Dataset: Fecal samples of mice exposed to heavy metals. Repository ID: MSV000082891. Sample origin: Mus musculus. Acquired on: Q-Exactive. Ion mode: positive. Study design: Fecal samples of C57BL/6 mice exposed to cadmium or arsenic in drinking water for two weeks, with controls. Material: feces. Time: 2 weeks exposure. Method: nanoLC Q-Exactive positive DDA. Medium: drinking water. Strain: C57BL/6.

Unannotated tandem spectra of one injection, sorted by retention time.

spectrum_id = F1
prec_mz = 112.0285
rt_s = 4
m/z (Th),Relative
56.9657,163
57.0345,24
62.0028,16
66.0052,56
74.9762,15
75.0105,521
75.0448,12
81.0104,30
83.9941,12
84.0156,1000
86.9761,12
90.0156,48
93.0209,217
95.0497,10
112.0286,11

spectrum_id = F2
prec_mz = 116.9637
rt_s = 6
m/z (Th),Relative
70.0659,1000
71.0691,189
72.9379,17
89.0604,11
99.0446,22

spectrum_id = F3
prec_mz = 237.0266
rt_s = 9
m/z (Th),Relative
90.9483,25
107.9509,24
115.9559,35
131.9507,43
133.9664,50
145.9664,196
147.9819,39
149.9613,41
151.9769,62
162.9894,316
163.9767,185
164.9848,68
165.9926,67
175.9974,36
177.9926,1000
179.9720,28
189.0052,56
189.9925,84
205.0001,47
206.9956,38
208.0034,75
237.0262,143

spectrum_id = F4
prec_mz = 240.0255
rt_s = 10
m/z (Th),Relative
72.9379,22
73.0293,42
85.0291,25
116.9638,63
120.0147,21
146.9745,66
148.9902,39
150.9903,65
164.0147,22
164.9848,1000
165.9872,432
166.9853,45
177.9928,51
178.9964,42
179.9974,83
185.0207,24
191.0007,125
192.0034,109
206.9958,125
207.9983,88
208.9959,148
240.0244,333

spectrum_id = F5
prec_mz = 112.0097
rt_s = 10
m/z (Th),Relative
56.9657,170
57.0344,22
66.0052,67
74.9761,11
75.0104,499
75.0447,12
81.0104,21
84.0156,1000
86.9759,19
90.0156,55
93.0208,300
99.0208,13
103.0234,13

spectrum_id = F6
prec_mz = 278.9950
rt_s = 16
m/z (Th),Relative
57.0709,138
85.0291,30
97.0291,17
98.9848,35
149.0236,1000
164.9847,39
167.0342,24
168.9804,22
180.0656,21
184.9482,33
186.9476,571
204.9588,18
206.9959,25
208.9960,36
210.9915,47
218.9959,17
226.0717,17
234.0196,39
241.0222,64
243.0175,64
244.0818,20
262.0928,23

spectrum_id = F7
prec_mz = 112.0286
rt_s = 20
m/z (Th),Relative
56.9657,153
57.0344,26
62.0028,15
66.0053,42
67.0551,28
69.0707,14
70.9426,15
71.0500,10
72.9379,19
74.9762,13
75.0104,451
75.0448,11
81.0104,25
84.0156,1000
86.9761,14
89.0026,24
90.0156,49
93.0209,246
95.0246,12
95.0498,23
99.0209,11
103.0234,11

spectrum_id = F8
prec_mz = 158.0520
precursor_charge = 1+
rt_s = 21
m/z (Th),Relative
55.9354,17
56.9657,15
66.0051,17
69.0707,24
75.0105,123
81.0104,74
83.0863,15
84.0157,328
90.0156,213
93.0209,95
96.9725,13
97.0235,15
99.0209,60
103.0234,148
111.9689,60
112.0286,1000
112.9671,15
121.0337,31
128.9511,27
131.0020,20
135.9456,16
149.0123,12

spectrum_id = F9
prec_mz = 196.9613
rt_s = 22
m/z (Th),Relative
55.9355,29
57.0708,39
69.0344,21
73.9458,59
81.0708,29
91.9562,44
95.0861,37
98.9848,1000
99.0446,28
105.9355,40
109.1018,36
118.9435,15
123.1174,24
141.0915,31
152.9857,151
155.9750,16
168.9807,185
170.9959,21
177.9931,16
178.9123,39
179.1078,16
187.9171,78

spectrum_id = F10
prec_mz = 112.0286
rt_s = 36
m/z (Th),Relative
56.9657,152
57.0344,27
62.0027,17
66.0052,34
67.0551,31
69.0708,18
70.9426,19
71.0499,15
74.9762,14
75.0104,393
75.0448,11
81.0104,21
83.9947,14
84.0156,1000
86.9759,11
89.0025,23
90.0156,51
93.0208,344
95.0497,29
99.0209,17
103.0235,10
112.0286,15

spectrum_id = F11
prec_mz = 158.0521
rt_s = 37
m/z (Th),Relative
55.0552,14
55.9353,22
56.9657,15
66.0051,20
69.0707,27
75.0105,116
81.0104,70
84.0156,329
90.0156,204
93.0209,91
95.9742,16
96.9726,19
99.0208,53
102.0920,14
103.0234,140
111.9689,108
112.0285,1000
112.9669,22
121.0338,31
128.9511,41
129.9792,19
135.9458,23

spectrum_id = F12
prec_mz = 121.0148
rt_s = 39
m/z (Th),Relative
56.0504,11
56.9658,50
67.9358,50
74.0609,12
75.0105,43
84.0157,105
84.9604,1000
84.9805,15
85.9461,134
90.0157,16
91.0549,31
93.0209,27
93.0705,85
95.0498,40
102.9485,12
102.9709,88
103.0545,16
103.9566,65
105.0453,19
117.9356,11

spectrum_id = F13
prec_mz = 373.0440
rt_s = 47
m/z (Th),Relative
73.0476,288
74.0471,37
75.0444,42
91.0580,356
93.0549,40
164.9849,634
177.9922,42
191.0005,913
206.9956,87
218.9954,962
235.9982,119
237.0015,65
239.0210,51
244.9752,59
262.9856,210
280.9961,1000
285.0106,108
286.0105,141
287.0078,233
355.2637,69
356.0720,41
357.0680,104

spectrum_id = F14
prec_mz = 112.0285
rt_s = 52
m/z (Th),Relative
56.9658,149
57.0345,31
62.0028,19
66.0052,49
67.0552,56
69.0708,28
70.9427,22
71.0500,22
74.9762,16
75.0105,470
75.0448,13
81.0105,29
84.0157,1000
84.0357,14
89.0026,34
90.0156,55
93.0209,277
95.0497,42
95.0861,13
99.0210,13
103.0234,15
112.0286,18

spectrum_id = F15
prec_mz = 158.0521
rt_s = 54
m/z (Th),Relative
55.0552,27
55.9354,52
69.0707,52
70.9426,30
75.0105,123
81.0104,70
83.0863,26
84.0157,323
90.0156,206
93.0209,95
95.9742,27
96.9725,29
99.0208,56
103.0233,145
111.9688,209
112.0285,1000
112.9670,31
121.0338,27
128.9512,103
129.9793,37
135.9457,48
146.9614,26

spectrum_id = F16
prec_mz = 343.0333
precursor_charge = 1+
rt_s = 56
m/z (Th),Relative
116.9640,12
145.9667,13
146.9746,28
158.9741,18
163.9766,25
164.9299,11
164.9848,1000
176.9850,12
177.9928,93
178.9955,29
189.9929,18
191.0005,34
196.9301,11
206.9956,288
208.0031,18
209.0061,11
209.0608,23
214.9409,16
238.0136,15
239.0217,252
244.9513,157
250.9855,26

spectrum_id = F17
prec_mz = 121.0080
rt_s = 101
m/z (Th),Relative
56.9657,41
67.9358,36
75.0105,16
84.0157,28
84.9604,1000
84.9806,15
85.9461,103
91.0549,28
93.0209,12
93.0705,72
95.0498,35
102.9708,82
103.0548,12
103.9566,46
105.0452,18
121.0081,14

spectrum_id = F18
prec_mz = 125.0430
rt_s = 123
m/z (Th),Relative
55.0552,14
69.0707,18
71.9301,186
72.9379,49
78.9978,31
79.0549,21
81.0706,20
83.0499,12
88.9327,27
88.9533,20
88.9909,13
89.9405,1000
89.9644,13
90.9483,15
97.0082,92
97.0291,16
97.0654,15
106.9431,19
106.9671,36
107.0860,14
107.9509,729
125.0432,121

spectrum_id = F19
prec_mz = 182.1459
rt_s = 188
m/z (Th),Relative
91.0548,40
95.0497,14
119.0494,138
123.0443,262
136.0316,10
136.0758,1000
137.0793,27
147.0441,178
163.9405,28
165.0547,629
166.0581,22

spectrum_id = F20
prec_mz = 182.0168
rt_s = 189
m/z (Th),Relative
91.0548,40
95.0497,14
119.0495,136
123.0443,261
136.0349,13
136.0759,1000
147.0442,177
163.9405,24
165.0548,638

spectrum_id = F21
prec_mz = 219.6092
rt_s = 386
m/z (Th),Relative
57.0710,30
69.0094,32
84.0451,53
84.0819,25
86.0356,1000
90.9486,22
97.0658,31
102.0559,26
113.0606,24
120.0450,80
130.0506,36
148.0605,60
157.0757,24
163.9778,29
165.9936,23
175.0869,31
175.9773,21
177.9570,30
189.1028,49
189.9927,50
206.1293,750
207.1328,61

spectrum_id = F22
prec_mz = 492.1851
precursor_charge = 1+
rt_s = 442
m/z (Th),Relative
60.0564,690
69.0090,40
86.0148,12
86.0354,798
130.0499,11
258.0875,15
260.1028,1000
261.1064,13
278.1133,891
279.1174,13
286.0817,527
304.0928,40
407.1562,234
433.1358,19

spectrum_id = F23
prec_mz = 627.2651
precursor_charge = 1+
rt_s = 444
m/z (Th),Relative
70.0660,49
84.0815,329
129.1027,1000
132.1023,46
136.0761,65
138.0554,41
180.1137,90
186.1126,47
188.0714,45
205.0978,211
233.0947,68
237.0697,74
239.0856,50
267.0837,155
291.0839,123
292.1662,68
295.0577,241
302.1510,55
323.0524,93
368.0748,54
478.1593,88
496.1697,89

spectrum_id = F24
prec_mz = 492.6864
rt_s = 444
m/z (Th),Relative
69.0090,28
86.0354,454
258.0880,13
260.1026,1000
261.1060,151
278.1134,585
279.1167,86
286.0818,365
287.0853,60
304.0927,37
389.1454,19
407.1558,426
408.1590,107
433.1356,43

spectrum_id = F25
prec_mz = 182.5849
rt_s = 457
m/z (Th),Relative
72.9379,81
82.0659,113
84.0815,42
90.9482,30
97.9693,101
102.0505,169
103.0585,41
105.0340,76
113.9641,782
115.0583,165
123.0445,36
128.0660,147
129.0738,1000
131.9746,136
136.0760,93
137.0712,57
138.0887,148
141.9589,323
159.9695,174
160.0835,179
163.9407,39
165.0548,55

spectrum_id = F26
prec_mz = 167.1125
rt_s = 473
m/z (Th),Relative
55.0552,27
79.0550,25
81.0707,36
83.0862,32
84.0815,120
84.9604,88
93.0705,26
95.0735,82
107.0861,47
109.0652,28
120.0812,48
121.0083,22
121.0846,143
121.1016,42
121.9666,121
130.1124,1000
139.0183,25
139.0757,23
144.1098,191
149.0451,61
149.0965,25
149.9614,46

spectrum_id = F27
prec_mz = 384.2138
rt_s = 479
m/z (Th),Relative
70.0660,209
72.0817,106
74.0609,35
84.0452,54
84.0816,131
86.0972,161
88.0400,36
102.0556,28
110.0719,139
112.0876,31
114.0669,32
116.0711,150
120.0813,58
129.1027,82
130.0868,33
136.0762,36
156.0772,106
175.1198,36
338.2085,232
340.2237,25
366.2189,35
384.2122,1000

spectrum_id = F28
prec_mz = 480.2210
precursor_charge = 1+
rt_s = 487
m/z (Th),Relative
60.0566,22
70.0660,62
72.0816,26
84.0451,16
84.0815,32
86.0357,11
86.0971,35
110.0718,26
116.0711,34
129.1026,112
130.0867,11
138.0553,16
155.0817,18
156.0769,11
230.1291,493
231.1130,15
248.1395,1000
249.1432,23
274.1194,75
377.1826,316
378.1651,30
395.1938,13

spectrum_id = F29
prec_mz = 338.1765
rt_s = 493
m/z (Th),Relative
60.0565,38
70.0659,18
72.0815,38
84.0814,19
86.0355,178
86.0970,23
87.0388,19
88.0399,18
129.1025,38
136.0620,13
185.0560,12
234.1237,662
235.1262,1000
236.1294,22
252.1343,10
253.1376,18
260.1033,12
261.1064,23
279.1171,12
320.1548,14

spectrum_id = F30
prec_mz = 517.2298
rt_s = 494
m/z (Th),Relative
72.0816,36
84.0451,13
84.0815,122
86.0971,47
102.0555,12
110.0718,30
114.0667,15
116.0711,38
129.1026,20
130.0867,116
156.0770,22
173.1288,22
177.0667,15
201.1240,44
217.1186,27
223.0717,208
229.1187,13
306.1457,17
307.1294,56
352.1506,1000
353.1537,36
517.2286,37

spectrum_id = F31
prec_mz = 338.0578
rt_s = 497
m/z (Th),Relative
60.0565,35
70.0660,19
72.0816,25
84.0815,19
86.0355,164
86.0971,30
88.0399,13
129.1026,28
136.0621,56
141.0661,10
152.0570,58
234.1238,1000
235.1269,391
252.1346,15
260.1035,20
278.1142,10

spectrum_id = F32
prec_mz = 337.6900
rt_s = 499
m/z (Th),Relative
60.0565,28
70.0659,11
72.0815,12
84.0814,12
86.0355,134
86.0970,13
129.1025,15
136.0620,22
152.0569,23
234.1230,1000
235.1269,149
252.1344,16
260.1032,22
278.1138,10
319.1519,10

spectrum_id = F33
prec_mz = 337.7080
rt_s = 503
m/z (Th),Relative
60.0453,12
60.0565,30
70.0659,14
72.0815,17
84.0814,19
86.0355,137
86.0970,23
129.1025,44
189.0874,13
234.1232,1000
235.1270,144
252.1345,16
260.1033,22
278.1138,11

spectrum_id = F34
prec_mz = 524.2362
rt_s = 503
m/z (Th),Relative
84.0815,45
86.0971,223
116.0710,43
129.1027,41
136.0620,1000
136.0758,400
137.0653,58
141.1024,50
155.1182,86
164.0569,863
165.0613,62
183.1132,104
200.1397,763
228.1345,141
248.1030,32
297.1089,137
348.0710,101
377.1467,33
456.7252,47
457.2271,36
486.2443,66
486.7459,56

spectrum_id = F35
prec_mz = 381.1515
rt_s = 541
m/z (Th),Relative
60.0566,30
70.0660,26
72.0816,32
84.0814,28
86.0355,131
86.0971,25
89.0604,12
110.0718,12
116.0711,18
120.0811,11
129.1026,13
234.1239,1000
235.1275,23
260.1034,153
278.1141,56

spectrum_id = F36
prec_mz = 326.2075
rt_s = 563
m/z (Th),Relative
70.0660,220
72.0816,82
84.0815,324
86.0972,186
89.0604,607
110.0718,100
114.0667,75
116.0710,90
120.0812,87
129.1027,102
130.0867,92
133.0863,308
148.1124,250
152.0709,99
165.0551,80
195.0655,150
222.1606,101
263.1760,506
280.1656,104
285.1930,71
308.1967,266
326.2068,1000

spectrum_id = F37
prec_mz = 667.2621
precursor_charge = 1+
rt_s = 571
m/z (Th),Relative
70.0660,34
72.0816,20
84.0815,18
86.0971,47
110.0718,24
120.0812,20
140.0709,118
146.0604,31
148.0760,69
190.0503,50
213.1239,20
223.1560,26
255.1134,32
259.1082,127
273.1237,25
283.1082,33
287.1397,21
301.1187,1000
302.1230,40
319.1294,711
320.1326,29
377.1463,34

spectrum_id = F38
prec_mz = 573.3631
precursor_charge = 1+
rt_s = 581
m/z (Th),Relative
81.0704,29
95.0859,29
107.0858,31
133.1012,36
135.0804,65
151.1116,109
173.1324,63
175.1117,58
179.1066,71
187.1481,51
191.1430,91
193.1223,133
203.1431,57
205.1586,76
207.1379,30
213.1233,44
215.1429,101
221.1535,37
223.1691,31
233.1531,388
251.1637,343
269.1741,1000

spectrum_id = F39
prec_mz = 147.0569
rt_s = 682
m/z (Th),Relative
91.0548,30
92.0581,48
118.0657,255
119.0353,13
119.0689,1000
120.0722,12

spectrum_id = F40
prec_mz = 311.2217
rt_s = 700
m/z (Th),Relative
67.0551,25
70.0659,1000
71.0862,23
81.0706,44
83.0862,19
93.0705,28
95.0861,33
99.0810,42
107.0860,29
109.1016,23
111.0808,20
119.0860,21
121.1016,24
123.0808,29
133.1014,25
147.1173,20
149.1328,21
159.1172,21
168.1385,818
177.1277,20
196.1336,332
275.2010,65

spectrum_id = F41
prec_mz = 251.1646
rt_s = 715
m/z (Th),Relative
81.0707,453
93.0707,327
95.0862,535
105.0705,329
107.0861,460
109.1017,411
111.0446,350
121.1016,333
123.0809,487
131.0859,334
133.1015,308
145.1017,379
173.1333,339
187.1122,320
187.1487,505
191.1072,393
205.0503,500
205.1594,487
215.1437,401
233.1179,426
233.1541,1000
251.1635,888

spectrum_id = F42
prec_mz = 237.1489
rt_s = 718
m/z (Th),Relative
81.0707,511
93.0705,348
95.0862,640
105.0704,598
107.0861,580
109.0654,435
109.1017,478
119.0860,430
123.0808,867
125.0965,351
137.0964,341
145.1015,333
151.0757,589
159.1172,744
173.1329,541
177.1278,515
179.1070,682
191.1437,402
201.1277,555
201.1644,335
219.1382,1000
237.1480,658

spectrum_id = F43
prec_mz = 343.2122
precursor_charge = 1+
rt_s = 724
m/z (Th),Relative
69.0708,533
70.0660,558
81.0707,894
86.0971,535
93.0705,607
95.0862,1000
97.0654,832
99.0447,520
107.0861,695
109.0654,605
109.1017,727
111.0810,574
116.0711,736
119.0860,633
121.1016,812
123.0809,915
123.1171,495
125.0966,579
133.1015,482
139.1120,625
271.1702,520
289.1804,635

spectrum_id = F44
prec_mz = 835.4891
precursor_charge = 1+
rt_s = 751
m/z (Th),Relative
81.0706,18
121.1018,22
133.1015,20
145.1016,20
149.0966,18
153.0914,50
155.1069,19
159.1171,21
167.1071,52
173.1174,27
177.1279,20
229.1955,18
239.1801,37
247.2060,21
257.1906,99
265.2169,62
275.2011,616
276.2047,24
293.2116,1000
294.2154,42
311.2225,219
355.2642,36

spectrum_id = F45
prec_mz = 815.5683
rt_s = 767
m/z (Th),Relative
159.1171,30
211.1485,32
225.1642,30
227.1435,34
235.1485,34
245.1540,119
253.1590,61
259.1699,50
261.1859,37
271.1699,170
297.1856,38
307.2426,30
317.2272,77
325.2530,85
335.2375,222
353.2478,790
354.2513,32
355.2634,178
371.2581,1000
372.2619,40
373.2739,263
389.2690,164

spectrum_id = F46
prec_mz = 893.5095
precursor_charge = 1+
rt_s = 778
m/z (Th),Relative
97.0654,42
199.1491,23
209.1330,144
227.1435,57
229.1592,68
245.1546,37
259.1697,31
293.1915,26
311.2014,45
315.2113,38
323.2377,273
333.2219,215
341.2483,120
351.2325,653
352.2360,23
355.2637,243
369.2430,1000
370.2459,36
373.2742,39
387.2536,311
405.2644,696
406.2665,26

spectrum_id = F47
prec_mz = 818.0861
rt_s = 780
m/z (Th),Relative
145.1012,24
147.1168,32
159.1168,101
161.1324,54
173.1325,39
175.1481,22
193.1224,27
199.1482,27
207.1379,29
213.1637,35
241.1947,23
255.2102,23
273.1852,23
313.2162,30
319.2420,59
337.2524,157
338.2561,31
343.2632,36
355.2601,1000
356.2657,199
373.2727,253
374.2763,51

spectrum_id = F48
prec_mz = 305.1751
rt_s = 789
m/z (Th),Relative
81.0707,164
95.0862,250
97.1018,204
107.0861,158
109.1017,186
121.1016,162
125.0965,162
137.0600,251
149.0602,430
149.0965,212
151.0757,1000
161.0601,148
163.0757,500
175.0758,272
177.0916,330
189.0915,960
191.1071,318
203.1075,167
259.1709,299
269.1543,481
287.1664,463
305.1795,822

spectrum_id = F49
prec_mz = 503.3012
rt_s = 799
m/z (Th),Relative
95.0861,668
119.0859,585
121.1015,531
133.1015,530
145.1014,708
147.1170,535
159.1171,632
161.1327,499
171.1171,486
173.1328,1000
175.1484,954
177.1641,486
187.1484,928
189.1640,585
201.1641,742
215.1435,449
221.1538,772
229.1589,752
247.1695,513
421.3132,639
449.3071,542
467.3200,522

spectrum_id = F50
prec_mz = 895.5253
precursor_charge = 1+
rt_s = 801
m/z (Th),Relative
213.1642,47
227.1436,34
231.1747,61
243.1384,69
245.1539,70
253.1593,24
259.1698,46
271.1699,51
307.2425,84
313.2171,50
317.2272,38
325.2533,180
335.2376,142
343.2637,64
353.2478,1000
354.2522,24
355.2636,119
371.2584,952
372.2623,24
373.2744,26
389.2691,426
407.2803,64

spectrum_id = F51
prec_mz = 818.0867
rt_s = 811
m/z (Th),Relative
133.1011,23
145.1011,35
147.1167,33
149.1324,20
159.1167,127
161.1322,47
173.1324,42
175.1479,21
193.1223,21
199.1480,34
207.1377,25
213.1636,32
255.2101,20
319.2418,66
337.2522,206
338.2558,42
343.2630,28
355.2621,1000
356.2654,204
373.2725,371
374.2760,78
391.2834,40

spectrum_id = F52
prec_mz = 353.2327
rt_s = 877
m/z (Th),Relative
69.0708,121
81.0706,184
93.0705,134
95.0862,232
97.0654,101
107.0859,160
109.1018,196
111.0809,99
119.0862,109
121.1018,149
123.0809,260
123.1172,251
125.0964,115
133.1012,109
137.0963,146
139.1120,118
151.1122,102
289.2170,113
299.1995,116
317.2105,187
335.2157,179
353.2292,1000

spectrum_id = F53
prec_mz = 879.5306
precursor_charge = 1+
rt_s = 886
m/z (Th),Relative
121.1016,19
135.1170,25
147.1171,51
149.1329,22
161.1328,37
163.1489,20
193.1233,21
201.1647,26
213.1640,29
215.1798,80
245.1540,42
255.1745,37
259.1699,37
309.2584,283
319.2427,78
327.2689,448
337.2532,270
355.2636,1000
356.2667,38
373.2743,516
374.2774,25
391.2845,39

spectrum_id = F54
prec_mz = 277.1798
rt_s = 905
m/z (Th),Relative
67.0550,82
79.0552,75
81.0707,147
93.0706,169
95.0864,108
99.0811,82
107.0861,232
109.1018,135
121.1016,193
123.0809,84
135.1172,162
149.0966,222
149.1330,107
151.0759,80
151.1120,166
163.1116,80
167.1075,139
231.1379,183
241.1592,101
259.1338,123
259.1701,231
277.1790,1000

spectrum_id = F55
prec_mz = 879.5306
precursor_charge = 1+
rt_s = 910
m/z (Th),Relative
145.1014,71
147.1173,17
149.1328,35
163.1483,16
199.1485,15
201.1639,17
213.1643,18
215.1800,40
227.1801,15
245.1540,39
255.1749,24
259.1707,18
309.2583,835
310.2620,41
319.2431,55
327.2690,35
337.2532,254
355.2636,1000
356.2672,54
373.2744,653
374.2777,34
391.2856,63

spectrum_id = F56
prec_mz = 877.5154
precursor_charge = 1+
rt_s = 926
m/z (Th),Relative
145.1015,29
147.1171,61
159.1169,15
161.1329,16
165.1278,27
199.1483,13
213.1647,27
241.1957,17
245.1541,27
307.2428,38
319.2425,18
325.2534,753
326.2565,20
335.2375,73
337.2534,37
353.2483,262
355.2638,598
356.2671,25
371.2588,1000
372.2622,30
373.2743,115
389.2686,25

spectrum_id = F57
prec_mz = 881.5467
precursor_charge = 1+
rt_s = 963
m/z (Th),Relative
81.0705,19
135.1175,20
159.1181,17
181.1227,17
195.1382,22
201.1646,17
213.1647,31
215.1797,35
221.1539,25
241.1952,28
243.2112,17
245.1541,26
247.1699,24
319.2430,34
321.2592,22
337.2538,50
339.2688,42
355.2637,1000
356.2674,59
357.2794,338
358.2832,23
373.2744,238

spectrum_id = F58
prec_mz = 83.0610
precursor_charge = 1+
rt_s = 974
m/z (Th),Relative
53.0198,53
55.0552,1000
83.0611,431

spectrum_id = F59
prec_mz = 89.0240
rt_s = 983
m/z (Th),Relative
61.0294,161
71.0500,13
72.0212,7
72.0453,614
89.0240,1000

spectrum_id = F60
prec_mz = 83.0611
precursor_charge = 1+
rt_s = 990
m/z (Th),Relative
55.0553,1000
72.0984,61
83.0611,292

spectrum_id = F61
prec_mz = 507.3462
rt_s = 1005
m/z (Th),Relative
81.0707,19
95.0861,22
98.9848,374
109.1016,17
121.1019,19
155.0469,52
159.1173,18
213.1643,21
214.1674,19
242.1986,18
243.2112,18
246.1576,17
279.2322,41
314.2205,24
320.2446,33
338.2571,50
355.2637,320
356.2672,1000
357.2715,44
373.2741,98
374.2776,356
375.2808,21

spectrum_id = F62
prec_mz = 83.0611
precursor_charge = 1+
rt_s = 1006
m/z (Th),Relative
55.0552,1000
56.9458,67
83.0611,317

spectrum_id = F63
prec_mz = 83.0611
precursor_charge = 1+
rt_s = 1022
m/z (Th),Relative
55.0553,1000
61.9086,65
83.0610,412
